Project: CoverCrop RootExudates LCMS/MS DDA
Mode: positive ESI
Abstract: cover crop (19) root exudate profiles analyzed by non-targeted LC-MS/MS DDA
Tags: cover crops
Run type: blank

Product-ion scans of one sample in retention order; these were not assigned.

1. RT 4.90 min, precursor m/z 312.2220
          MZ    Abundance
     109.103           15
     112.118           17
     126.064            8
     154.125           47
     172.136           33
     240.199           12
     253.148            9
     254.147           43
     254.212          100
     255.214           16

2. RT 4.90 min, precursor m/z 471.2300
          MZ    Abundance
     181.081           28
     209.084           28
     230.096           23
     239.140           29
     251.173           26
     267.127           34
     339.175           84
     339.192           31
     383.205          100
     471.225           45

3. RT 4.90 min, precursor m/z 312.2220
          MZ    Abundance
     109.101           26
     114.096           18
     121.065           15
     154.118           30
     154.125           20
     172.135           16
     203.155           17
     254.143          100
     254.211           36
     254.221           24

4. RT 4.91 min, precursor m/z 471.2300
          MZ    Abundance
     195.099           29
     267.113           29
     267.126           23
     281.151           21
     297.134           25
     339.184          100
     369.232           52
     383.211           62
     411.228           25
     416.164           40

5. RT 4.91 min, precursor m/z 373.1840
          MZ    Abundance
      89.064          100
     125.099           44
     133.091           51
     156.107           38
     178.062           66
     194.122           43
     274.151           62
     292.164           44
     309.212           36
     332.146           48

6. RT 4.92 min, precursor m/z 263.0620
          MZ    Abundance
      96.090           22
     105.033           64
     114.102           29
     119.084           24
     143.055           36
     145.066          100
     149.022           43
     169.063           23
     187.077           28
     205.087           91

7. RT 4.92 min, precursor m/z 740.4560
          MZ    Abundance
      87.047            9
      89.060           35
      89.067            9
     133.087          100
     177.112           62
     221.143           15
     309.188           11
     723.443           90
     724.444           33
     740.464           39

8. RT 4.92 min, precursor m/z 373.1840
          MZ    Abundance
      89.062           87
     112.111           56
     144.018           74
     144.076           54
     162.132           80
     177.110           61
     217.101          100
     229.077           55
     244.132           77
     312.219           55

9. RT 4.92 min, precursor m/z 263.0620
          MZ    Abundance
     105.035           40
     111.085           19
     115.051           14
     115.058           16
     123.082           16
     128.069           17
     143.045           17
     145.065           51
     149.026          100
     205.089           38

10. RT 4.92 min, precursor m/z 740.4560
          MZ    Abundance
      89.063           19
     131.072           12
     133.087          100
     177.114           34
     177.120           14
     221.140           10
     265.166           13
     723.442           65
     724.440           18
     740.464           55

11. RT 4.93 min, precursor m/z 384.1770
          MZ    Abundance
     123.041           53
     155.069           77
     181.080           54
     183.061           46
     211.100           43
     213.109           87
     253.104           84
     253.135           51
     271.158          100
     327.175           58

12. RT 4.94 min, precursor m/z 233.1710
          MZ    Abundance
      69.045           74
      83.086            3
     134.097            5
     151.123          100
